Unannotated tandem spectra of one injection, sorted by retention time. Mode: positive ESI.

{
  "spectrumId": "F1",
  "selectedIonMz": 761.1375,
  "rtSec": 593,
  "mz": [99.0761, 115.0693, 133.0812, 177.1036, 361.2052, 374.2178, 389.2307, 463.2620, 468.2750, 504.2932, 505.7865, 695.4243, 706.7697, 707.0977, 709.4421, 712.1022, 712.4464, 712.7716, 713.1050, 757.9898, 758.1109, 761.1386],
  "i": [1.6, 1.2, 1.8, 1.2, 1.2, 1.1, 1.4, 1.3, 1.1, 1.6, 1.1, 1.2, 1.7, 1.4, 1.4, 1.1, 2.7, 1.2, 1.2, 1.3, 1.4, 100.0]
}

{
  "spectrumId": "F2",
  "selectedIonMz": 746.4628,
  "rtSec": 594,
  "mz": [177.1039, 233.1672, 347.1881, 359.1987, 396.2153, 405.2279, 417.2424, 424.2443, 439.2472, 447.2701, 461.2674, 519.8032, 535.3187, 697.4274, 697.7662, 698.0989, 698.4306, 726.7657, 727.1055, 743.4470, 743.7781, 746.4630],
  "i": [1.9, 1.6, 1.5, 1.9, 1.6, 2.0, 1.5, 1.6, 1.5, 1.6, 1.9, 1.6, 1.5, 3.9, 5.7, 3.0, 4.0, 2.0, 2.2, 1.8, 1.6, 100.0]
}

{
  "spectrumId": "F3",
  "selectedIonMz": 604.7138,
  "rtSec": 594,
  "mz": [87.0407, 103.0704, 108.0823, 115.0719, 117.0854, 184.8785, 331.1971, 373.2172, 375.2157, 389.2323, 402.2358, 433.2577, 447.2721, 460.2762, 490.3023, 491.2940, 496.3098, 506.3140, 547.3301, 563.3500, 602.1033, 604.7127],
  "i": [1.6, 1.3, 1.8, 1.5, 1.9, 1.2, 1.2, 1.2, 1.6, 4.6, 3.0, 1.6, 2.6, 1.5, 1.3, 1.5, 1.4, 1.2, 1.4, 1.6, 1.2, 100.0]
}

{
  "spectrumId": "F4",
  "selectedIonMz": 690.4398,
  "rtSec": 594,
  "mz": [117.0852, 133.0806, 175.1257, 351.2089, 363.1832, 367.2031, 389.2323, 396.2182, 409.2470, 425.2436, 438.2713, 447.2745, 454.2618, 483.2827, 483.7792, 512.3007, 570.3399, 668.0838, 668.4202, 668.7452, 669.0881, 688.7499],
  "i": [56.5, 37.5, 33.9, 57.6, 50.9, 41.6, 57.6, 85.8, 41.7, 35.2, 46.2, 65.3, 39.1, 86.2, 36.5, 41.7, 40.0, 100.0, 78.5, 54.1, 33.1, 39.3]
}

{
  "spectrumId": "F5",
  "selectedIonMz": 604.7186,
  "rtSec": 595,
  "mz": [108.0826, 117.0872, 313.1853, 317.1826, 373.7299, 375.2238, 389.2353, 402.2447, 409.2569, 419.2393, 429.2674, 431.7682, 433.2648, 438.7685, 447.2747, 467.2957, 489.3141, 491.2966, 505.3171, 518.3248, 563.3513, 604.7184],
  "i": [1.2, 1.4, 1.1, 1.0, 1.1, 1.2, 2.1, 1.2, 1.4, 1.1, 1.0, 1.3, 1.8, 1.0, 1.9, 1.1, 1.0, 2.2, 2.4, 1.2, 1.1, 100.0]
}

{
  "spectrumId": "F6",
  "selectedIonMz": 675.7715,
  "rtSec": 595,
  "mz": [117.0864, 177.1077, 319.1613, 342.2039, 351.2131, 371.2245, 374.2159, 377.2004, 389.2390, 403.2339, 432.2557, 435.2381, 438.2666, 447.2772, 461.2773, 467.2889, 490.7941, 491.2935, 505.3191, 519.3178, 519.8101, 653.7478],
  "i": [97.2, 60.2, 68.4, 50.4, 61.4, 61.1, 58.6, 69.8, 100.0, 60.7, 75.4, 81.8, 63.9, 88.3, 71.5, 57.4, 53.6, 58.4, 66.8, 51.1, 54.1, 83.9]
}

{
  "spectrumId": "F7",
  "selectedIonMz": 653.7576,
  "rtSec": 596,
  "mz": [108.0827, 115.0748, 117.0882, 233.1676, 313.1914, 380.2335, 388.2365, 389.2395, 405.2356, 409.2576, 417.2578, 419.2531, 446.2721, 447.2829, 453.2807, 463.2736, 491.3082, 505.3189, 605.0650, 607.3824, 637.3903, 653.7563],
  "i": [1.1, 1.1, 1.8, 1.1, 1.0, 1.1, 1.1, 1.2, 1.4, 1.5, 2.0, 1.4, 1.2, 1.4, 1.4, 1.9, 1.2, 1.1, 1.0, 1.4, 1.4, 100.0]
}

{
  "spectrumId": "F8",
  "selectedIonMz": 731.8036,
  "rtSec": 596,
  "mz": [117.0895, 133.0820, 175.1305, 179.1143, 361.2066, 381.2250, 391.2193, 417.2549, 453.2767, 460.2725, 461.2748, 468.2834, 497.3082, 505.3150, 526.3199, 551.3244, 579.3558, 682.7727, 683.1048, 683.4358, 683.7707, 731.8033],
  "i": [1.0, 1.8, 1.3, 1.4, 1.2, 1.2, 1.5, 1.3, 1.9, 1.1, 1.1, 1.1, 1.4, 1.2, 1.0, 1.1, 1.6, 1.8, 3.2, 3.1, 1.5, 100.0]
}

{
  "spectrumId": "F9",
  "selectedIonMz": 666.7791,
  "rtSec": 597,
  "mz": [117.0883, 331.2003, 351.2154, 389.2408, 391.2242, 409.2551, 410.2478, 410.7483, 438.7747, 439.7673, 447.2824, 497.3074, 497.8064, 505.3214, 563.3614, 621.4001, 623.3854, 663.0850, 663.4272, 664.0881],
  "i": [67.0, 60.6, 61.8, 100.0, 74.5, 46.5, 57.9, 40.1, 65.0, 64.4, 98.1, 76.2, 41.9, 86.2, 93.9, 48.9, 53.8, 44.5, 59.4, 50.2]
}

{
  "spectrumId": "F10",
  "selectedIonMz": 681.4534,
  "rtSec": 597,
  "mz": [175.1270, 319.1657, 371.2384, 377.2035, 380.2319, 389.2379, 403.2361, 432.2623, 447.2784, 461.2772, 467.2975, 505.3209, 548.3347, 548.8391, 563.3615, 609.3657, 621.3979, 677.7619, 678.0960, 678.4309, 678.7673, 679.4362],
  "i": [21.4, 27.9, 25.2, 25.3, 20.9, 35.0, 22.1, 29.5, 49.3, 35.1, 23.1, 23.0, 22.3, 23.0, 29.2, 20.9, 25.4, 100.0, 81.1, 78.9, 23.6, 45.7]
}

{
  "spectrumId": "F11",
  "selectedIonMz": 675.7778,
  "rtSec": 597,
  "mz": [117.0880, 133.0824, 151.0800, 319.1624, 374.2191, 380.2393, 389.2402, 403.2364, 431.2569, 432.2589, 435.2471, 438.2791, 447.2839, 461.2767, 519.3247, 548.3371, 653.4188, 653.7582, 654.0918, 654.4221, 673.0851, 673.6841],
  "i": [40.3, 39.0, 60.4, 34.0, 41.7, 38.7, 55.4, 53.1, 38.4, 43.7, 36.1, 41.1, 50.0, 34.2, 49.9, 46.5, 88.1, 100.0, 54.5, 39.3, 38.9, 35.5]
}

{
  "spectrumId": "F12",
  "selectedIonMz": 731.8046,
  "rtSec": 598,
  "mz": [99.0769, 117.0893, 133.0840, 177.1062, 233.1694, 337.7025, 361.2118, 367.2122, 403.2394, 419.2527, 448.2696, 463.2781, 477.2927, 490.2948, 668.4302, 682.7720, 683.1076, 683.4394, 723.4620, 725.4413, 726.8441, 731.8050],
  "i": [0.8, 0.8, 1.2, 0.8, 1.0, 0.8, 0.9, 0.8, 1.1, 1.0, 0.9, 0.8, 1.4, 0.9, 0.9, 1.3, 1.0, 1.0, 0.8, 0.9, 0.9, 100.0]
}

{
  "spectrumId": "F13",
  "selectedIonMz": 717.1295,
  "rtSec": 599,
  "mz": [117.0884, 172.1039, 233.1724, 352.2072, 417.2536, 424.2617, 439.2654, 446.2755, 447.2838, 468.2881, 497.8112, 504.3113, 533.3320, 535.3301, 651.4146, 668.1011, 668.4315, 668.7662, 695.4329, 709.4515, 712.4476, 717.1293],
  "i": [1.1, 1.2, 1.2, 1.3, 1.1, 1.1, 1.1, 1.1, 1.2, 1.2, 1.1, 1.0, 1.2, 1.2, 1.4, 2.4, 1.8, 1.6, 1.0, 1.7, 1.0, 100.0]
}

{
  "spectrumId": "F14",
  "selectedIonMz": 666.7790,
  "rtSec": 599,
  "mz": [233.1706, 371.2314, 380.2384, 381.2278, 389.2423, 391.2220, 409.2525, 410.2436, 438.2739, 439.2714, 447.2813, 449.2625, 468.2866, 505.3227, 507.3022, 621.4047, 622.4091, 623.3856, 663.0879, 663.4219, 663.7604, 664.0930],
  "i": [40.8, 40.3, 42.0, 39.8, 73.2, 72.8, 47.2, 45.7, 63.3, 48.7, 80.5, 48.7, 96.8, 100.0, 43.5, 71.6, 47.7, 47.0, 85.0, 90.0, 84.3, 41.6]
}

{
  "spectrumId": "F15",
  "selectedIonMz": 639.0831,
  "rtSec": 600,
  "mz": [97.0626, 108.0829, 117.0890, 172.1060, 175.1292, 314.1960, 331.1982, 361.2076, 380.2304, 389.2390, 395.2380, 419.2511, 438.2747, 447.2818, 448.2893, 467.2973, 482.2973, 505.3185, 535.3325, 563.3617, 621.3978, 639.0823],
  "i": [1.1, 1.5, 1.7, 1.2, 2.0, 1.3, 1.1, 1.3, 1.1, 3.4, 1.3, 1.2, 2.2, 2.1, 1.1, 1.1, 1.7, 1.8, 1.4, 1.6, 2.2, 100.0]
}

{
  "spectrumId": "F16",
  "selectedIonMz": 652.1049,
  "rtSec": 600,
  "mz": [117.0885, 313.1898, 380.2339, 389.2394, 405.2372, 417.2563, 417.7568, 433.2663, 438.2774, 438.7776, 446.2708, 446.7774, 447.2821, 463.2801, 467.8014, 475.2953, 504.3134, 505.3200, 521.3195, 563.3640, 621.4004, 649.4019],
  "i": [48.1, 49.6, 69.6, 71.9, 86.7, 89.8, 46.0, 51.3, 53.6, 49.3, 79.6, 42.4, 100.0, 59.0, 46.8, 42.8, 59.8, 65.7, 44.9, 56.9, 54.2, 46.4]
}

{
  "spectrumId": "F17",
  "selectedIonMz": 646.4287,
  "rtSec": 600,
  "mz": [117.0864, 133.0842, 175.1288, 233.1669, 313.1916, 331.2014, 342.2099, 371.2307, 380.2328, 380.7394, 388.2327, 389.2417, 409.2559, 417.2527, 438.2770, 446.2763, 447.2825, 475.2927, 475.7945, 504.3137, 505.3244, 533.3295],
  "i": [74.7, 44.1, 50.5, 44.4, 71.3, 59.6, 47.2, 47.9, 57.2, 53.7, 78.1, 100.0, 69.6, 49.3, 48.8, 96.8, 65.1, 69.1, 50.9, 65.3, 42.5, 43.8]
}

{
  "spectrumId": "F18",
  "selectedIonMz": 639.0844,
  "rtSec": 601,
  "mz": [117.0902, 175.1283, 255.1503, 313.1901, 361.2121, 371.2327, 389.2408, 395.7531, 402.2509, 409.2560, 419.2500, 424.2650, 424.7670, 438.2776, 447.2823, 467.2939, 477.2975, 505.3232, 563.3652, 593.3758, 621.4056, 639.0841],
  "i": [1.3, 1.4, 0.8, 0.9, 1.2, 1.5, 1.7, 1.0, 0.8, 1.4, 1.4, 1.0, 0.8, 1.3, 2.0, 1.0, 1.1, 1.4, 1.3, 0.9, 1.4, 100.0]
}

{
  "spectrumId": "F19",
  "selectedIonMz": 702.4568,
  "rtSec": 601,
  "mz": [117.0897, 347.1960, 366.2217, 389.2414, 405.2404, 419.2544, 446.2717, 447.2844, 477.2894, 487.3116, 491.3052, 521.3220, 535.3298, 603.3945, 651.4178, 653.4141, 653.7582, 654.0967, 667.4185, 695.4385, 699.4452, 702.4561],
  "i": [1.4, 1.3, 1.4, 1.2, 1.0, 1.0, 0.9, 1.1, 1.3, 1.0, 0.9, 1.0, 1.1, 0.9, 0.9, 1.6, 2.3, 1.9, 1.1, 1.0, 1.6, 100.0]
}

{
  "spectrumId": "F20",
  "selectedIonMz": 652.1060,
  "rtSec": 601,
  "mz": [99.0811, 108.0851, 117.0883, 249.1644, 313.1920, 351.2192, 389.2451, 405.2389, 409.2531, 446.2732, 447.2835, 463.2753, 487.3184, 504.3130, 505.3224, 563.3656, 579.3645, 621.4043, 637.4037, 648.7475, 649.4063, 649.9096],
  "i": [34.9, 36.2, 46.2, 37.6, 38.1, 33.0, 45.1, 51.0, 32.2, 34.3, 100.0, 30.8, 32.4, 41.9, 89.9, 39.6, 39.6, 54.1, 56.9, 40.5, 45.6, 37.2]
}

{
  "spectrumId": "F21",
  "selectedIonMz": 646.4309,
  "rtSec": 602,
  "mz": [117.0882, 331.2031, 347.1993, 359.2193, 380.2356, 388.2371, 389.2426, 402.2518, 405.2350, 409.2587, 417.2537, 429.2721, 438.2772, 446.2715, 446.7760, 447.2820, 463.2781, 467.2990, 475.2970, 505.3165, 562.3439, 621.4002],
  "i": [80.8, 47.1, 37.4, 39.2, 41.2, 49.3, 100.0, 36.0, 54.7, 37.4, 40.6, 37.2, 62.9, 49.3, 46.6, 80.5, 43.3, 37.9, 39.7, 40.7, 37.4, 43.8]
}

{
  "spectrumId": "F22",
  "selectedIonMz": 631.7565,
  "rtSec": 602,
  "mz": [117.0881, 157.0994, 313.1917, 351.2177, 361.2128, 366.2186, 380.2402, 389.2423, 395.2412, 395.7408, 409.2601, 419.2474, 424.2631, 424.7647, 438.2768, 447.2832, 448.2843, 453.2830, 482.3015, 482.8012, 496.3209, 505.3242],
  "i": [62.8, 47.3, 53.3, 41.6, 56.5, 56.4, 85.1, 71.0, 68.2, 43.0, 42.9, 62.5, 100.0, 77.7, 54.7, 85.6, 41.5, 64.1, 65.0, 42.3, 48.7, 53.0]
}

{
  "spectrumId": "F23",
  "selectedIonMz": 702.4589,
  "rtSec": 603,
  "mz": [115.0734, 117.0880, 175.1297, 233.1710, 351.2191, 373.2285, 377.2073, 389.2472, 405.2364, 409.2605, 432.2613, 433.2676, 439.2631, 447.2871, 482.3080, 505.3277, 519.3229, 555.3539, 622.4063, 653.7629, 654.0964, 702.4586],
  "i": [0.8, 1.6, 0.8, 0.7, 0.7, 0.7, 0.9, 0.8, 0.8, 0.8, 0.8, 1.1, 0.8, 1.3, 0.7, 0.8, 0.8, 0.8, 0.8, 1.4, 0.8, 100.0]
}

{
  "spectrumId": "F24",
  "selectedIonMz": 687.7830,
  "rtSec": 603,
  "mz": [117.0891, 166.1239, 233.1717, 347.2010, 389.2449, 417.7545, 419.2546, 453.2858, 503.3055, 511.3253, 540.3483, 551.3299, 563.3671, 593.3760, 607.3912, 638.7520, 639.0820, 639.4221, 639.7477, 668.4316, 684.7581, 687.7836],
  "i": [1.5, 1.3, 1.9, 1.5, 1.5, 1.5, 2.2, 1.6, 1.4, 2.2, 1.7, 1.3, 1.4, 2.2, 1.3, 1.8, 3.8, 2.5, 2.8, 1.4, 1.6, 100.0]
}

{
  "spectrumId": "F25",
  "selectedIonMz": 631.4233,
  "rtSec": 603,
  "mz": [117.0882, 175.1297, 186.1201, 313.1933, 351.2217, 361.2122, 375.2295, 380.2399, 389.2456, 395.2415, 419.2544, 424.2615, 433.2675, 438.2793, 447.2858, 453.2854, 482.3029, 482.8033, 505.3268, 511.3233, 511.8258, 593.3774],
  "i": [56.1, 38.5, 43.3, 44.2, 38.7, 51.2, 44.7, 39.1, 100.0, 66.3, 97.0, 71.4, 39.0, 46.2, 64.1, 57.3, 51.0, 49.1, 39.8, 49.4, 38.7, 37.5]
}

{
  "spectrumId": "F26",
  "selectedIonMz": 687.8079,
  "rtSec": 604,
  "mz": [108.0859, 115.0774, 117.0928, 157.1242, 313.2011, 366.2365, 389.2572, 417.2725, 419.2682, 424.2800, 431.2816, 438.2943, 447.2960, 467.3118, 468.3055, 475.3137, 477.3112, 482.8237, 505.3430, 563.3848, 639.1049, 687.8072],
  "i": [1.0, 1.4, 1.8, 1.0, 1.0, 0.9, 1.0, 1.4, 1.1, 1.3, 1.2, 0.9, 1.0, 1.0, 1.2, 0.9, 1.0, 1.1, 1.0, 1.2, 1.7, 100.0]
}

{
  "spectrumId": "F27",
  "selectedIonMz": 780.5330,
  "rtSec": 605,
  "mz": [133.0877, 166.0977, 347.2108, 405.2592, 410.2644, 418.7656, 424.2779, 440.2676, 447.2881, 534.3557, 621.4103, 702.4642, 717.1567, 726.1603, 731.4935, 731.8329, 732.1655, 732.4985, 736.1727, 778.0452, 778.5375, 780.5321],
  "i": [2.0, 1.5, 1.6, 1.9, 2.3, 1.8, 1.5, 1.7, 2.0, 1.7, 1.6, 2.2, 3.0, 1.7, 3.4, 4.9, 1.5, 1.8, 2.5, 1.8, 2.2, 100.0]
}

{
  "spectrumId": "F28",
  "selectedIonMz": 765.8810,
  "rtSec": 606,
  "mz": [157.1295, 177.1244, 417.2841, 425.2842, 439.8040, 446.8067, 454.3029, 477.3266, 491.3424, 504.3502, 527.3676, 547.3801, 677.4742, 687.4965, 711.8369, 716.8425, 717.1779, 717.5070, 717.8437, 718.1924, 723.5267, 765.8807],
  "i": [1.8, 1.4, 1.3, 1.7, 1.3, 1.8, 1.6, 1.4, 1.5, 1.4, 1.2, 2.0, 1.5, 1.3, 1.4, 3.2, 3.2, 3.7, 2.0, 1.6, 1.5, 100.0]
}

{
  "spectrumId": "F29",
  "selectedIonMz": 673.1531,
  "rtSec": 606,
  "mz": [87.0466, 108.0908, 117.0961, 175.1426, 233.1881, 361.2358, 389.2652, 405.2683, 409.2883, 417.2833, 419.2913, 445.2987, 446.3035, 447.3123, 449.2910, 477.3297, 496.3482, 504.3482, 624.7843, 665.4878, 671.4673, 673.1523],
  "i": [1.3, 1.4, 1.6, 1.3, 1.3, 1.4, 1.3, 1.4, 1.4, 2.1, 1.6, 1.3, 1.6, 1.5, 1.5, 1.2, 1.3, 1.3, 1.4, 1.3, 2.7, 100.0]
}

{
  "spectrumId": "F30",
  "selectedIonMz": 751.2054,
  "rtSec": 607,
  "mz": [117.0971, 313.2187, 345.2157, 417.7879, 419.2832, 447.3107, 449.2923, 453.3102, 461.3096, 468.3199, 475.3293, 563.3973, 687.4866, 702.1739, 702.5065, 702.8391, 703.1708, 703.4988, 709.5053, 728.0172, 748.6003, 751.2060],
  "i": [1.4, 1.0, 1.1, 1.5, 1.2, 1.2, 1.1, 1.3, 1.2, 1.3, 1.1, 1.1, 1.5, 3.5, 3.7, 4.7, 1.9, 1.9, 1.1, 1.1, 1.1, 100.0]
}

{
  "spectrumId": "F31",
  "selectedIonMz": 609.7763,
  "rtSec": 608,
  "mz": [87.0482, 108.0893, 117.0964, 175.1414, 313.2145, 331.2243, 342.2372, 371.2546, 380.2655, 389.2711, 409.2883, 410.2836, 438.3031, 447.3117, 467.3344, 467.8335, 505.3625, 525.8763, 563.4023, 564.4068, 603.4443, 609.7754],
  "i": [1.0, 1.9, 1.4, 1.0, 1.2, 1.2, 1.2, 2.6, 1.7, 2.8, 1.4, 1.0, 1.5, 3.5, 1.2, 1.4, 0.9, 1.0, 1.7, 1.4, 1.0, 100.0]
}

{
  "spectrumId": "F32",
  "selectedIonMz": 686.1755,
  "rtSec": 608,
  "mz": [117.0954, 175.1423, 380.2599, 389.2689, 391.2472, 409.2838, 410.2754, 429.3009, 438.3069, 439.2947, 447.3163, 467.3273, 468.3201, 505.3545, 563.4041, 621.4470, 623.4241, 679.4960, 681.4714, 682.4825, 682.8198, 683.1505],
  "i": [59.1, 50.0, 35.2, 86.8, 38.5, 48.8, 88.8, 46.1, 57.8, 79.8, 52.7, 38.3, 42.2, 75.4, 52.0, 52.5, 38.7, 43.8, 47.3, 55.6, 100.0, 94.1]
}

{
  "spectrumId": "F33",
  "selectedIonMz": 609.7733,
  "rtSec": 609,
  "mz": [108.0895, 117.0957, 157.1288, 233.1803, 313.2120, 331.2243, 342.2343, 380.2575, 389.2686, 409.2849, 409.7852, 438.3094, 438.8041, 447.3125, 448.3168, 467.3302, 467.8277, 496.3498, 505.3562, 525.3749, 563.4011, 609.7725],
  "i": [0.9, 0.8, 0.8, 0.8, 1.4, 1.1, 0.8, 1.2, 2.4, 1.3, 1.1, 1.2, 1.0, 2.7, 0.9, 1.0, 1.2, 1.3, 2.5, 0.9, 2.2, 100.0]
}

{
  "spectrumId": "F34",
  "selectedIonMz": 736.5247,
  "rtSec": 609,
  "mz": [175.1427, 381.2480, 432.2946, 439.7978, 446.3011, 446.8053, 453.3127, 477.3240, 497.3430, 535.3679, 540.3754, 672.8134, 679.4944, 687.4982, 687.8252, 688.0924, 688.1600, 688.4946, 688.8191, 695.4862, 709.5042, 736.5266],
  "i": [1.3, 1.2, 1.2, 1.3, 2.1, 1.2, 1.8, 1.6, 1.2, 1.6, 1.3, 1.2, 1.7, 3.4, 3.4, 1.2, 4.2, 1.4, 1.2, 1.3, 1.5, 100.0]
}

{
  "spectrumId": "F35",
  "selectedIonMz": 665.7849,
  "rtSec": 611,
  "mz": [99.0777, 117.0904, 233.1715, 351.7145, 380.2444, 388.2377, 389.2455, 402.2548, 405.2435, 409.2609, 417.2586, 417.7626, 438.2847, 446.2818, 447.2854, 467.3046, 482.3090, 503.3103, 504.3192, 505.3286, 533.3412, 610.0744],
  "i": [38.6, 50.5, 38.1, 40.8, 40.9, 45.3, 77.8, 40.4, 37.9, 59.9, 54.8, 40.2, 47.1, 67.9, 100.0, 49.4, 42.5, 45.6, 64.5, 63.7, 36.6, 37.9]
}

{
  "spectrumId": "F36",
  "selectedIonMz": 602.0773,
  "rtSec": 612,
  "mz": [117.0903, 175.1300, 313.1966, 331.2043, 351.2187, 351.7237, 371.2389, 380.2406, 380.7414, 389.2470, 409.2622, 409.7615, 429.2806, 438.2826, 438.7838, 447.2891, 467.3069, 467.8070, 496.3245, 505.3274, 516.3426, 525.3430],
  "i": [35.9, 30.1, 30.3, 37.4, 41.5, 29.1, 30.3, 30.4, 31.2, 80.1, 88.9, 53.0, 25.6, 68.1, 34.0, 100.0, 54.3, 32.4, 56.9, 46.7, 25.7, 34.6]
}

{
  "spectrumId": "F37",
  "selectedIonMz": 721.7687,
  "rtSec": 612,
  "mz": [115.0652, 117.0851, 157.1114, 175.1194, 388.2143, 388.7153, 405.2149, 417.2378, 446.2531, 477.2704, 490.2852, 521.2929, 535.3105, 540.3190, 651.3798, 672.7429, 673.0753, 673.4053, 673.7454, 686.3923, 709.4286, 721.7708],
  "i": [1.1, 1.3, 1.5, 1.4, 1.4, 1.0, 1.2, 1.3, 1.7, 1.0, 1.5, 1.4, 1.3, 1.1, 1.4, 2.5, 2.2, 2.9, 1.5, 1.4, 1.2, 100.0]
}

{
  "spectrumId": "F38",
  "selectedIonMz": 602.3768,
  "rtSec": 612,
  "mz": [117.0830, 175.1193, 313.1783, 331.1868, 351.1999, 351.7012, 371.2155, 380.2185, 380.7205, 389.2240, 390.2252, 409.2356, 438.2567, 438.7602, 447.2607, 448.2626, 467.2756, 496.2925, 496.7974, 503.2858, 505.2953, 563.3351],
  "i": [71.6, 75.0, 48.9, 62.4, 40.1, 46.1, 55.2, 89.4, 45.6, 98.8, 46.9, 80.3, 77.0, 76.7, 100.0, 42.1, 42.6, 45.2, 41.7, 36.0, 80.9, 59.1]
}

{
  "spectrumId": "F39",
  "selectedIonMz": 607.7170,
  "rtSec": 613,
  "mz": [117.0818, 157.1140, 175.1205, 186.1099, 313.1760, 331.1809, 380.2192, 380.7256, 389.2226, 438.2562, 438.7635, 447.2634, 448.2675, 467.2807, 496.7983, 505.3010, 563.3370, 564.3433, 605.3525, 605.6053, 605.8521, 606.1033],
  "i": [29.8, 24.1, 25.0, 29.2, 34.6, 29.8, 44.9, 27.7, 100.0, 46.5, 38.7, 91.5, 27.4, 55.7, 24.0, 65.1, 58.3, 24.8, 82.3, 69.6, 74.9, 30.4]
}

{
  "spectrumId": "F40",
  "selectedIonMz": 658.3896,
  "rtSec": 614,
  "mz": [117.0808, 201.1118, 361.1904, 371.2118, 380.2147, 389.2172, 395.2195, 409.2346, 419.2279, 424.2350, 433.2379, 447.2567, 453.7550, 477.2619, 482.2695, 496.2875, 505.2868, 510.2838, 563.3303, 621.3583, 651.3696, 658.3909],
  "i": [0.7, 0.7, 0.7, 0.8, 0.9, 1.0, 0.9, 1.2, 1.0, 1.2, 0.8, 1.9, 1.0, 1.3, 1.8, 0.6, 0.9, 0.7, 1.1, 0.8, 0.9, 100.0]
}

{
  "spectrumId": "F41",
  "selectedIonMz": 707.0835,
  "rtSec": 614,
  "mz": [117.0795, 133.0745, 157.1087, 366.1996, 388.7091, 389.2165, 395.7197, 402.7262, 419.2235, 424.2318, 431.2372, 438.2375, 447.2567, 449.2332, 463.2494, 482.2696, 658.0529, 658.3876, 658.7214, 659.0557, 687.3978, 707.0847],
  "i": [2.1, 1.0, 1.3, 1.0, 1.1, 0.9, 1.0, 1.0, 1.1, 1.5, 1.1, 0.9, 2.0, 1.0, 0.9, 1.3, 2.2, 4.0, 3.5, 2.2, 1.6, 100.0]
}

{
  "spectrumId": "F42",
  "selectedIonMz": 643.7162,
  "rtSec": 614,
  "mz": [99.0723, 117.0827, 161.1015, 175.1173, 351.1911, 375.2032, 380.2122, 389.2174, 402.2216, 419.2291, 431.2420, 433.2415, 447.2542, 460.2604, 491.2800, 505.2913, 525.3113, 563.3285, 621.3676, 622.3698, 642.1158, 643.7155],
  "i": [1.7, 1.4, 1.3, 2.0, 1.2, 1.2, 2.1, 2.1, 2.4, 1.7, 1.3, 1.5, 3.0, 2.0, 2.1, 1.5, 1.4, 2.1, 2.1, 1.6, 1.7, 100.0]
}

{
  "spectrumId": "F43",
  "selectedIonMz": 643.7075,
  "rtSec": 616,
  "mz": [117.0779, 157.1121, 313.1694, 375.1965, 380.2051, 389.2098, 402.2156, 402.7223, 409.2274, 431.2337, 433.2310, 438.2439, 447.2505, 460.2608, 489.7740, 505.2869, 549.3052, 563.3200, 621.3580, 641.8662, 642.1069, 643.7076],
  "i": [1.5, 0.9, 1.3, 1.1, 1.2, 1.3, 1.1, 0.8, 1.2, 1.0, 1.3, 1.6, 1.6, 1.4, 1.0, 1.4, 1.0, 1.6, 1.1, 1.4, 1.1, 100.0]
}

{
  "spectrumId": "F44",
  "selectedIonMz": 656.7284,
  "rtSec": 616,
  "mz": [117.0799, 186.1069, 255.1326, 313.1712, 366.1967, 371.2075, 389.2121, 419.2216, 431.7382, 447.2477, 467.2599, 482.2696, 505.2802, 563.3185, 593.3345, 621.3525, 651.3641, 653.1081, 653.3655, 653.6209, 653.8586, 654.1118],
  "i": [71.1, 41.1, 39.5, 58.2, 35.2, 41.5, 46.6, 36.9, 36.2, 60.1, 41.5, 35.0, 39.5, 68.6, 35.6, 50.7, 38.5, 41.1, 71.5, 100.0, 35.0, 35.6]
}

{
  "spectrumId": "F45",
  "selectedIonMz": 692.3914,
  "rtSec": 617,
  "mz": [117.0785, 157.1058, 175.1125, 375.1903, 380.2068, 409.7173, 417.2155, 446.2431, 447.2432, 477.2484, 482.2675, 505.2775, 507.2615, 521.2733, 562.8226, 621.3531, 643.3613, 643.6981, 644.0299, 648.3511, 672.7132, 692.3911],
  "i": [2.7, 1.2, 1.7, 0.9, 1.0, 1.0, 1.1, 1.2, 1.2, 1.3, 1.1, 1.1, 1.0, 1.2, 1.0, 0.9, 1.1, 2.1, 2.1, 1.0, 1.3, 100.0]
}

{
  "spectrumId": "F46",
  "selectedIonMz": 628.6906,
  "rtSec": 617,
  "mz": [87.0345, 117.0784, 157.1033, 175.1150, 233.1499, 313.1646, 331.1750, 332.1825, 380.2008, 389.2089, 409.2238, 438.2439, 447.2440, 467.2581, 496.2771, 505.2793, 563.3127, 621.3431, 628.6902],
  "i": [1.9, 1.3, 1.2, 1.9, 1.3, 2.1, 1.7, 1.2, 1.7, 2.9, 2.2, 1.6, 2.9, 2.2, 1.2, 2.9, 2.6, 2.2, 100.0]
}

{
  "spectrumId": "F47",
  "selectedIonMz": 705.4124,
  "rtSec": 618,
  "mz": [115.0641, 175.1132, 380.2018, 381.1934, 410.2106, 438.2371, 439.2314, 447.2425, 449.2172, 497.2672, 505.2780, 506.2808, 526.2830, 555.2993, 563.3137, 621.3494, 658.0409, 679.3835, 701.7194, 702.0555, 702.3897, 702.7162],
  "i": [55.9, 52.8, 73.8, 58.9, 54.7, 64.0, 56.2, 69.0, 58.3, 54.4, 60.1, 53.7, 52.3, 57.2, 66.8, 71.0, 73.4, 69.3, 66.2, 66.9, 100.0, 60.8]
}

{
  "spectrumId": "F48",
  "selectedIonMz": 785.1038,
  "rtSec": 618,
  "mz": [99.0689, 177.0909, 337.1618, 353.1707, 375.1953, 410.2135, 453.2396, 464.2514, 483.2477, 490.7584, 692.0496, 692.8414, 706.7264, 707.0627, 707.3922, 722.3997, 731.0692, 736.0840, 736.4088, 736.7439, 737.0795, 785.1046],
  "i": [1.8, 2.0, 1.8, 1.6, 1.6, 2.1, 1.6, 1.7, 1.7, 1.7, 2.5, 1.7, 1.8, 2.2, 2.2, 1.6, 1.8, 2.6, 2.9, 3.4, 3.3, 100.0]
}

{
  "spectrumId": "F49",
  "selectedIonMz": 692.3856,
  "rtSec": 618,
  "mz": [115.0625, 117.0776, 313.1601, 361.1772, 388.1949, 389.2046, 405.1950, 431.2241, 438.2403, 446.2336, 447.2396, 475.2464, 496.2697, 505.2734, 533.7866, 563.3040, 637.3331, 643.3571, 643.6926, 644.0238, 679.3768, 692.3860],
  "i": [1.1, 1.2, 0.9, 0.9, 1.3, 0.9, 0.8, 0.8, 0.9, 1.2, 1.7, 1.2, 1.0, 1.2, 1.0, 1.8, 0.9, 0.9, 1.1, 1.3, 1.0, 100.0]
}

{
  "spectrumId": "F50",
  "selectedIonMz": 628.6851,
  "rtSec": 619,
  "mz": [99.0679, 117.0766, 233.1465, 313.1593, 331.1704, 351.1808, 371.1937, 389.2059, 438.2335, 438.7362, 447.2400, 467.7502, 496.2681, 496.7768, 505.2717, 506.2786, 563.3115, 564.3175, 621.3427, 628.6847],
  "i": [0.9, 2.2, 0.9, 1.1, 0.9, 0.9, 1.6, 2.4, 1.2, 0.9, 3.6, 1.1, 1.2, 0.9, 2.7, 0.9, 2.2, 1.0, 2.8, 100.0]
}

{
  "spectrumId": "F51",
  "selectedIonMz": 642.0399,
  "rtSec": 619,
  "mz": [313.1587, 373.1926, 375.1929, 380.2009, 389.2043, 402.2139, 409.2167, 431.2290, 433.2266, 445.2254, 447.2376, 460.2481, 467.2522, 496.2722, 549.2949, 563.3046, 607.3300, 621.3470, 622.3480],
  "i": [71.7, 70.8, 49.9, 46.8, 53.0, 59.3, 46.2, 72.9, 65.1, 51.9, 92.2, 38.8, 64.9, 38.4, 70.8, 100.0, 48.1, 38.6, 37.8]
}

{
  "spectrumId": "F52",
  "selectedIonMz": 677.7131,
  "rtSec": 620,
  "mz": [108.0708, 137.0904, 371.1966, 380.2004, 409.2229, 424.2199, 438.7400, 447.2361, 467.2578, 477.2450, 505.2807, 511.2730, 563.3085, 621.3458, 628.6848, 629.3500, 651.3440, 674.8584, 675.1091, 675.3643, 675.6102, 677.7121],
  "i": [1.3, 1.6, 1.4, 1.4, 1.4, 1.6, 1.5, 1.3, 1.5, 1.9, 3.0, 1.7, 1.3, 1.4, 1.6, 1.4, 1.6, 2.3, 2.4, 3.5, 2.2, 100.0]
}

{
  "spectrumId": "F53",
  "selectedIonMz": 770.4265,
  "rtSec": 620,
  "mz": [108.0742, 233.1470, 313.1627, 387.1902, 388.1927, 389.2036, 396.1916, 410.2114, 438.2261, 505.2723, 677.7153, 678.3752, 679.3729, 692.3837, 706.7281, 707.0640, 707.4023, 721.4005, 721.7288, 722.0683, 722.3969, 770.4265],
  "i": [1.4, 1.3, 1.2, 1.4, 1.3, 2.0, 1.3, 1.3, 1.4, 1.4, 1.6, 1.3, 1.6, 1.3, 1.2, 1.5, 1.2, 2.3, 1.8, 2.6, 1.4, 100.0]
}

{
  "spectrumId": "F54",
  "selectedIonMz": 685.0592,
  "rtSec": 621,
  "mz": [117.0768, 133.0710, 175.1106, 186.1013, 347.1670, 359.1808, 380.2014, 388.1960, 389.2040, 409.2133, 417.2116, 438.2323, 446.2323, 447.2386, 475.2474, 482.2542, 496.2628, 504.2714, 505.2763, 628.6833, 629.0181, 643.3688],
  "i": [55.9, 56.2, 49.0, 48.3, 49.2, 50.5, 51.7, 64.9, 76.5, 75.6, 62.7, 69.8, 72.8, 100.0, 58.8, 52.1, 73.1, 54.5, 65.1, 68.4, 51.9, 59.6]
}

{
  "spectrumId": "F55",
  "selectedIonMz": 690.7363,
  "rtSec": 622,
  "mz": [115.0615, 117.0766, 186.1015, 380.2030, 388.1972, 389.2060, 405.1971, 409.2220, 417.2133, 438.2390, 438.7353, 446.2343, 447.2430, 475.2465, 496.2730, 505.2742, 563.3115, 637.3384, 643.6940, 679.3830, 687.0446, 687.3757],
  "i": [64.6, 63.0, 66.8, 51.8, 55.3, 100.0, 88.9, 58.0, 91.7, 55.9, 66.4, 50.8, 76.4, 64.3, 57.0, 66.4, 57.9, 50.3, 47.1, 74.1, 88.2, 74.9]
}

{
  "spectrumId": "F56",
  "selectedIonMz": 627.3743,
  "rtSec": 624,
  "mz": [117.0779, 175.1137, 233.1516, 331.1733, 351.1885, 351.6918, 380.2044, 389.2098, 409.2205, 409.7255, 438.2396, 438.7404, 447.2442, 448.2461, 467.2560, 467.7587, 496.2777, 505.2794, 525.7961, 554.3130, 563.3152, 621.3511],
  "i": [23.5, 22.7, 19.1, 23.6, 20.8, 20.1, 33.5, 81.7, 38.5, 27.0, 44.8, 30.4, 100.0, 22.3, 43.0, 25.8, 21.6, 33.8, 25.2, 19.2, 53.3, 56.0]
}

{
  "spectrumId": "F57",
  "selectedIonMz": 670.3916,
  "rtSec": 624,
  "mz": [117.0787, 255.1287, 313.1664, 351.1862, 373.1996, 389.2083, 409.2217, 409.7242, 419.2164, 424.2263, 429.2337, 438.2415, 453.2429, 453.7445, 460.2539, 467.2624, 482.2625, 505.2802, 511.2751, 540.2943, 598.3331, 628.6896],
  "i": [59.1, 49.7, 48.8, 53.2, 52.1, 90.0, 60.3, 44.9, 65.2, 60.2, 46.6, 74.3, 96.3, 49.8, 85.3, 79.7, 99.2, 50.3, 85.2, 45.3, 50.7, 100.0]
}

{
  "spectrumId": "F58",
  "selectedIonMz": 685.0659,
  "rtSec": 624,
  "mz": [117.0778, 165.0807, 191.1053, 351.1843, 359.1842, 380.2042, 389.2061, 409.2204, 438.2402, 446.2350, 446.7390, 447.2446, 463.2327, 475.2550, 475.7578, 504.2707, 533.2908, 628.6917, 629.0245, 662.7035, 663.0447, 683.0428],
  "i": [73.3, 49.8, 57.5, 56.9, 71.8, 60.5, 91.0, 57.5, 78.7, 56.4, 50.9, 66.0, 71.5, 75.4, 52.6, 84.5, 61.4, 59.0, 100.0, 86.6, 56.9, 86.4]
}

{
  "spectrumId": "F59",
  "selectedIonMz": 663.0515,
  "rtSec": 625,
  "mz": [117.0797, 175.1162, 186.1040, 255.1348, 373.2009, 375.1978, 389.2084, 431.7355, 447.2502, 460.2581, 467.2622, 489.2681, 491.2713, 505.2841, 518.2908, 549.3095, 563.3232, 603.3397, 607.3428, 621.3533, 622.3654, 663.0501],
  "i": [1.4, 1.6, 1.6, 1.1, 1.3, 2.0, 2.2, 2.0, 2.0, 1.7, 1.4, 2.4, 1.9, 2.2, 2.0, 1.3, 1.3, 1.4, 1.4, 1.7, 1.2, 100.0]
}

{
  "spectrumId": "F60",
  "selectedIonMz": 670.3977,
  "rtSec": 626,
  "mz": [117.0799, 175.1173, 205.1224, 313.1666, 361.1822, 366.1909, 380.2050, 389.2115, 395.2074, 395.7125, 402.2189, 424.2288, 438.2475, 447.2480, 453.2478, 453.7506, 477.2557, 482.2634, 496.2801, 511.2875, 628.6948, 629.0290],
  "i": [49.6, 48.2, 50.6, 48.4, 70.8, 80.9, 81.0, 63.7, 100.0, 47.7, 44.9, 72.6, 80.2, 62.0, 64.9, 54.8, 64.0, 77.1, 50.4, 71.9, 74.6, 44.5]
}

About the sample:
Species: Mus musculus
Acquired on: maXis
Study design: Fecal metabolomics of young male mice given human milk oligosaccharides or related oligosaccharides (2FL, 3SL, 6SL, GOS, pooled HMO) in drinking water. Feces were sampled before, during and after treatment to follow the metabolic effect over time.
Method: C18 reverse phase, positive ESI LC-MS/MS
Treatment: pHMO in drinking water
Material: feces
Time: day of treatment: d3
Treatment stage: Treatment
Repository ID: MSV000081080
